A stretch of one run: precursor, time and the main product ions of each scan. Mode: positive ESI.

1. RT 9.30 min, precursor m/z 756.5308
# > 50 %
756.534
# ≤ 15 %
81.068 117.085 151.025 209.134 301.218 316.728 413.681 505.328 523.253 585.331 675.500 726.106 740.983 750.657 751.981 753.465 753.567 753.606 754.053 754.530 754.607

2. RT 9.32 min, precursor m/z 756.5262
# > 50 %
756.527
# ≤ 15 %
89.056 117.089 146.127 155.086 203.050 254.107 293.208 313.737 325.120 360.252 395.247 411.362 460.297 554.863 663.426 675.975 696.800 742.719 752.450 753.549 754.570

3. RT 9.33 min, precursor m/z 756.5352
# > 50 %
756.534
# 15–50 %
753.479 754.597
# ≤ 15 %
82.945 85.098 99.079 115.072 175.133 184.068 214.140 243.177 244.166 274.986 301.732 385.265 386.238 401.254 473.289 545.370 591.230 725.430 754.075

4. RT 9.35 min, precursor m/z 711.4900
# > 50 %
99.080 186.125 190.901 195.146 709.548
# 15–50 %
100.080 123.043 137.104 158.124 245.118 253.168 254.181 262.197 273.185 279.192 284.250 331.202 507.318 597.466 605.912 691.692 709.743

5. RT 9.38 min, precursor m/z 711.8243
# > 50 %
711.815
# 15–50 %
709.460 709.823 710.172
# ≤ 15 %
87.040 91.035 172.113 175.109 267.175 291.220 302.713 350.200 369.242 389.272 415.300 438.263 446.290 485.336 514.334 602.378 607.174 614.481

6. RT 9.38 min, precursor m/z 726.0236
# > 50 %
117.088 283.263 563.391 723.544 724.495 726.025
# 15–50 %
87.042 161.116 175.136 211.138 227.165 293.080 373.232 514.357 551.950 587.373 631.278 655.432 711.544 722.465 723.479 724.457

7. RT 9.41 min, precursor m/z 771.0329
# > 50 %
771.032
# 15–50 %
281.187 283.262 767.595 768.562
# ≤ 15 %
81.028 117.098 179.991 185.133 209.157 262.256 279.088 355.896 418.279 570.370 577.386 649.561 670.214 711.811 725.290 767.180 767.406

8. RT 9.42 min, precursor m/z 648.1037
# > 50 %
648.109
# ≤ 15 %
95.046 117.089 157.120 204.154 229.128 253.847 271.209 292.870 310.230 319.213 389.262 536.383 582.046 604.224 621.124 645.447 645.507 645.548 645.943 646.197 646.553

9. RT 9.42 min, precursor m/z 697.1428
# > 50 %
697.142
# 15–50 %
117.089
# ≤ 15 %
89.049 121.094 156.106 166.129 190.900 209.083 229.103 242.138 284.138 335.233 358.817 441.321 485.329 502.362 585.451 609.424 667.697 670.487 692.273 695.515

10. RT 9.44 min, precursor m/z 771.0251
# > 50 %
771.027
# 15–50 %
175.131 711.831 768.546
# ≤ 15 %
87.046 99.081 115.070 117.091 137.104 195.804 228.813 233.179 243.166 262.249 331.247 445.275 487.330 518.220 572.538 712.483 767.512 768.077

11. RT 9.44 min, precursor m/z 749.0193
# > 50 %
745.839 749.012
# 15–50 %
117.082 184.111 190.930 209.081 230.146 313.189 446.340 455.322 581.437 669.459 692.529 704.947 711.815 745.492 745.558 746.165 746.477 746.861 747.387 747.474

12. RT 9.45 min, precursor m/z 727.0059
# > 50 %
726.996
# 15–50 %
103.070 235.172 256.262 311.153 354.227 376.342 431.791 469.286 508.818 576.897 625.364 681.476 692.414 716.050 724.034 724.068 724.516 725.026 725.279
# ≤ 15 %
117.090 524.943

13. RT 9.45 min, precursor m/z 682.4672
# > 50 %
682.466
# 15–50 %
108.081 166.125 244.168 493.333 680.480
# ≤ 15 %
81.028 87.044 157.119 195.147 215.145 359.245 394.240 569.318 626.381 633.485 679.317 679.405 679.435 679.509 679.998 680.215

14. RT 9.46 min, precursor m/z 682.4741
# > 50 %
682.469
# 15–50 %
117.090 175.135 625.387 679.462
# ≤ 15 %
108.085 116.084 123.039 123.087 191.901 209.075 215.145 221.156 233.174 309.853 331.211 401.241 478.326 607.404 679.550 680.480 680.966

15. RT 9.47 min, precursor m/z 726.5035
# > 50 %
726.506
# ≤ 15 %
81.030 87.043 115.074 117.090 137.093 173.077 175.134 235.162 283.265 307.158 330.951 419.317 424.283 472.253 482.815 508.836 607.383 642.016 695.383 724.079 724.474

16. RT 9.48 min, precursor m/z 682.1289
# > 50 %
682.128
# 15–50 %
99.078 157.123 391.313 403.237 679.458 679.989
# ≤ 15 %
108.087 165.110 175.131 195.101 283.174 313.199 343.189 385.996 419.832 496.999 516.266 595.413 645.452 646.520 680.450

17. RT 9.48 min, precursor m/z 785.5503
# > 50 %
785.545
# ≤ 15 %
117.093 137.102 156.991 166.124 170.993 262.205 273.188 309.230 338.249 363.256 450.718 529.387 554.420 701.135 705.474 730.505 770.992 778.082 782.486 782.554 783.065

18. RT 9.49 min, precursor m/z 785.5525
# > 50 %
785.551
# ≤ 15 %
117.090 144.075 166.123 175.132 233.175 273.184 286.850 340.284 387.232 389.261 554.286 621.097 640.811 704.497 705.476 765.131 781.509 781.598 782.283 782.548 782.594

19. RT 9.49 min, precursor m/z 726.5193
# > 50 %
283.260 724.521
# 15–50 %
89.056 234.189 284.265 289.176 311.197 315.293 321.281 399.223 437.282 455.956 469.294 500.339 547.863 555.023 577.406 660.520 685.432 707.462 723.474 724.009

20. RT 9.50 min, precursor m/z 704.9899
# > 50 %
704.987
# 15–50 %
117.088 702.506
# ≤ 15 %
137.101 158.982 230.201 233.177 273.114 283.262 293.223 295.115 319.207 445.117 453.291 505.362 593.377 679.438 682.118 701.976 702.141 702.723 703.419

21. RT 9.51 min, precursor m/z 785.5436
# > 50 %
785.548
# 15–50 %
705.994 783.078
# ≤ 15 %
81.028 87.044 99.067 117.086 166.124 175.143 195.803 265.114 273.161 316.214 447.306 554.868 678.412 704.978 705.491 731.500 781.545 783.527 783.578

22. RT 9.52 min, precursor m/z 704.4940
# > 50 %
704.488
# 15–50 %
283.252 702.513
# ≤ 15 %
81.029 99.081 127.145 157.106 158.960 177.116 179.097 186.123 237.078 243.823 244.165 277.181 349.237 365.160 385.779 426.299 648.799 701.469 702.032

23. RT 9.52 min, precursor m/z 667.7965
# > 50 %
115.070 157.119 163.058 272.181 301.245 305.874 382.215 408.254 413.369 524.866 621.430 665.389 665.960 666.206
# 15–50 %
101.091 139.107 206.141 207.015 224.165 234.828 378.232 387.321

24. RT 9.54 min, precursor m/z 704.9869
# > 50 %
704.992
# 15–50 %
195.144 283.259
# ≤ 15 %
85.096 89.062 137.103 175.136 215.141 223.069 267.184 267.822 371.267 391.205 405.471 409.263 681.122 701.511 702.003 702.129 703.004 703.053 703.332

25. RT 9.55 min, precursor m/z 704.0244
# > 50 %
283.260 704.015
# 15–50 %
81.030 83.081 124.084 186.118 225.122 227.235 234.831 249.174 302.209 313.114 370.150 390.239 392.323 453.797 651.391 701.134 701.460 701.501 702.007 702.512

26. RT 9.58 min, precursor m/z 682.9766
# > 50 %
682.968
# 15–50 %
99.114 117.087 175.131 679.470 679.992 680.453 680.511 680.707 681.461
# ≤ 15 %
80.020 218.133 309.135 322.724 380.337 445.324 581.419 629.376 661.299 679.742 679.771 680.549

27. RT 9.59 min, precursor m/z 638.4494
# > 50 %
638.447
# 15–50 %
283.259
# ≤ 15 %
82.937 85.100 115.073 117.091 155.028 177.120 179.031 184.989 219.934 263.099 272.203 283.337 327.304 367.286 377.357 401.251 462.347 635.512 635.695 636.416

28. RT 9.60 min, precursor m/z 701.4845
# > 50 %
81.063 108.083 191.805 207.864 224.164 255.155 257.208 273.186 299.281 313.200 331.224 423.769 467.312 469.331 501.251 563.388 614.415 682.203 682.814 697.799 698.976 701.479

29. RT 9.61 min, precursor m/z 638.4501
# > 50 %
638.448
# ≤ 15 %
81.028 90.059 99.117 137.096 143.063 167.045 168.108 189.086 218.008 223.038 234.083 249.195 283.256 284.264 323.736 348.729 602.333 605.433 635.426 635.983 636.435

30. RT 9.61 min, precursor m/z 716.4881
# > 50 %
716.487
# 15–50 %
111.079 117.087 121.056 137.106 192.059 193.081 270.215 278.935 295.236 303.005 308.295 341.154 369.182 661.459 662.124 711.273 714.503 714.812
# ≤ 15 %
132.102 285.272 339.212

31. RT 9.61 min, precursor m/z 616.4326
# > 50 %
393.968 475.991 540.005 616.431
# 15–50 %
227.923 232.918 244.926 245.939 246.919 248.916 250.914 265.948 267.944 269.936 289.948 290.928 329.958 331.952 395.969 413.979 477.993 558.011

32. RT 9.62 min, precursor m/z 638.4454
# > 50 %
638.445
# ≤ 15 %
121.033 123.035 173.082 273.184 278.229 283.268 284.272 289.143 317.690 345.263 352.739 401.281 415.296 431.256 570.407 601.632 617.965 620.577 634.821 635.933 635.974

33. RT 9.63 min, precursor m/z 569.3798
# > 50 %
569.383
# ≤ 15 %
134.033 154.981 164.079 167.067 193.079 193.118 207.132 213.047 223.131 245.137 268.876 269.041 310.014 311.320 312.327 351.158 467.222 467.352 485.215 563.449 566.536

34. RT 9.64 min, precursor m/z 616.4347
# > 50 %
245.936 393.969 540.006 616.431
# 15–50 %
227.926 229.920 246.916 247.931 269.944 274.931 288.930 289.941 290.927 311.942 331.951 349.964 351.961 413.977 415.970 455.984 475.989 477.988

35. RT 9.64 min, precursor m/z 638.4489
# > 50 %
638.448
# ≤ 15 %
124.084 133.098 141.090 217.108 233.120 283.265 303.184 304.969 305.018 323.092 341.296 351.736 367.747 483.308 505.326 519.028 520.547 573.521 635.385 635.437 636.475

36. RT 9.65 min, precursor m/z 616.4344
# > 50 %
540.004 616.435
# 15–50 %
212.913 227.925 229.921 245.935 267.940 269.938 287.945 289.938 331.952 393.975 415.965 455.988 475.981 477.990 558.016
# ≤ 15 %
207.919 210.916 243.943 248.914 274.933

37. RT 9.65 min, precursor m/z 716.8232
# > 50 %
716.827
# 15–50 %
147.118 191.026 211.093 227.231 241.195 286.867 291.157 306.238 309.224 335.277 378.158 413.258 427.195 482.297 654.028 674.902 701.799 711.182 713.413 713.561 714.446

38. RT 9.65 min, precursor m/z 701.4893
# > 50 %
108.083 130.097 215.140 252.822 263.187 273.200 281.203 283.257 308.297 323.174 447.193 651.438 692.309 696.757 697.975 698.530 698.930
# 15–50 %
115.074 233.031 242.109 302.206 437.316

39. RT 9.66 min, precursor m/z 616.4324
# > 50 %
540.007 616.434
# 15–50 %
227.924 245.937 267.939 287.949 289.941 291.943 331.955 393.975 413.970 415.970 455.983 475.990 477.986 558.011
# ≤ 15 %
186.961 248.919 269.933 285.951 329.959 614.470

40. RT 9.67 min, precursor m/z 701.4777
# > 50 %
701.474
# 15–50 %
237.157
# ≤ 15 %
81.029 85.106 87.040 157.125 175.077 179.067 248.214 251.125 310.947 311.287 320.870 331.184 336.962 447.286 525.351 563.375 616.424 617.437 623.099 666.766

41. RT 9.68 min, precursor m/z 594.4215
# > 50 %
594.418
# 15–50 %
591.398
# ≤ 15 %
87.053 99.115 175.143 177.086 189.022 197.079 217.116 218.117 253.151 258.887 261.998 270.977 310.315 325.239 387.243 436.198 557.429 560.292 591.258 592.397

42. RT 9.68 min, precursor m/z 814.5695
# > 50 %
814.575
# 15–50 %
248.162 811.078 812.564
# ≤ 15 %
175.131 184.074 217.121 221.117 267.843 278.184 279.227 305.863 371.732 445.345 467.311 525.349 640.424 701.478 765.519 810.183 811.814 812.611

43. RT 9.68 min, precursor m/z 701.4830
# > 50 %
701.481
# 15–50 %
101.093 117.078 118.092 175.130 348.990 373.234 621.428 677.417
# ≤ 15 %
87.040 91.981 164.898 215.154 253.000 277.134 283.258 312.151 342.723 399.779 441.270 484.476 538.859

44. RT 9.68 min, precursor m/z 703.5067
# > 50 %
701.474 701.814 703.515
# ≤ 15 %
157.097 157.115 168.918 175.129 215.144 245.079 280.234 305.877 409.271 415.366 431.311 477.308 545.299 636.973 646.186 657.837 681.717 700.749 701.131

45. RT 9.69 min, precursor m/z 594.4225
# > 50 %
594.417
# ≤ 15 %
162.908 173.076 190.896 193.033 238.972 257.097 282.289 307.175 337.081 351.207 354.981 357.269 437.224 573.465 575.400 591.411 591.526 591.946 592.406 592.454 592.912

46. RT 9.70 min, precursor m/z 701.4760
# > 50 %
701.473
# 15–50 %
176.128 197.081 438.300 699.579
# ≤ 15 %
101.063 117.092 173.075 185.117 195.105 285.812 292.716 331.727 351.229 362.984 458.810 561.388 601.422 617.927 665.003 698.475 699.356

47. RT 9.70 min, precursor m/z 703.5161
# > 50 %
701.482 701.811 703.518
# ≤ 15 %
99.078 123.042 137.108 174.957 186.122 217.025 227.193 233.171 277.227 301.197 420.786 467.040 615.153 657.772 674.459 700.156 700.340 701.048 701.410

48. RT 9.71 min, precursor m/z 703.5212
# > 50 %
701.475 701.814 703.518
# ≤ 15 %
117.088 157.104 159.127 175.134 177.151 190.904 224.170 233.183 317.883 360.244 433.273 460.305 533.385 597.394 622.960 647.787 666.324 678.194 701.160

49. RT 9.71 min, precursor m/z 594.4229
# > 50 %
594.421
# 15–50 %
592.395
# ≤ 15 %
97.065 115.960 177.118 190.902 194.044 255.152 280.201 310.314 358.264 367.201 419.261 455.273 458.305 506.015 517.449 538.995 555.339 590.993 591.422 591.449

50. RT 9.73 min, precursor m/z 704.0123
# > 50 %
701.475 701.813 704.018
# 15–50 %
702.144 702.480
# ≤ 15 %
162.907 194.086 200.975 201.052 217.107 307.137 335.255 337.262 371.745 400.270 407.853 417.350 448.248 455.138 535.055 651.581 670.480

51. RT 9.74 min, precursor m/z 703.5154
# > 50 %
701.478 701.815 703.512
# ≤ 15 %
137.107 159.123 166.121 175.133 190.897 270.098 279.873 286.863 328.934 338.998 351.226 388.805 426.340 511.328 604.064 617.100 665.445 697.095 700.505

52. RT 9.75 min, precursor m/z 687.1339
# > 50 %
687.135
# 15–50 %
685.429
# ≤ 15 %
117.090 175.132 182.124 185.115 188.910 199.100 209.094 255.163 266.030 267.182 284.210 293.136 662.768 667.832 679.454 681.934 682.210 684.534 685.476 685.579

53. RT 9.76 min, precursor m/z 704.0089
# > 50 %
701.475 701.811 702.147
# 15–50 %
702.480
# ≤ 15 %
80.945 81.025 106.963 108.086 138.108 179.113 190.898 286.863 288.847 335.249 351.231 371.102 377.170 402.764 436.966 509.319 563.379 700.487

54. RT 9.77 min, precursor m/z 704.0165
# > 50 %
701.477 701.811 702.146 704.022
# 15–50 %
702.481
# ≤ 15 %
127.147 190.900 192.996 231.063 237.124 251.144 277.225 390.950 402.228 405.241 491.336 609.086 620.011 674.533 694.099 701.043 702.220

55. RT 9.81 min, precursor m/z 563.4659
# > 50 %
209.118 237.112 563.466
# 15–50 %
293.179 310.309 507.405 561.400
# ≤ 15 %
111.044 153.057 159.111 188.101 191.106 203.054 210.118 219.095 243.087 265.187 294.185 502.081 560.512 561.331 561.447

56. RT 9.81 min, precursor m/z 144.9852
# > 50 %
121.965 131.960

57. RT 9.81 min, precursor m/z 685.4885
# > 50 %
287.195 589.741 589.982 679.461 683.489 683.536 685.481
# 15–50 %
157.094 175.130 175.149 182.083 307.104 353.797 364.194 438.782 526.327 535.089 535.431 548.405 641.455 681.782 682.468

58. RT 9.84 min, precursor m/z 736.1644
# > 50 %
173.078 733.506 734.174
# 15–50 %
117.083 135.039 163.085 215.145 215.170 301.971 305.865 343.219 345.146 361.236 467.305 506.391 575.382 600.084 641.411 715.307 732.970 733.246 734.023

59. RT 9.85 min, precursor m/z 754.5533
# > 50 %
750.519 750.853
# 15–50 %
190.898 297.156 311.164 333.199 431.291 456.326 502.109 549.331 553.844 587.342 689.530 696.156 735.513 750.573 751.128 751.511 751.827 751.886 752.677 753.038

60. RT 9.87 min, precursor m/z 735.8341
# > 50 %
735.841
# 15–50 %
733.502 733.541 733.842
# ≤ 15 %
101.095 118.967 123.020 137.106 187.127 257.831 313.191 499.680 525.878 598.404 608.980 663.151 706.806 717.969 732.045 732.533 732.970 734.088
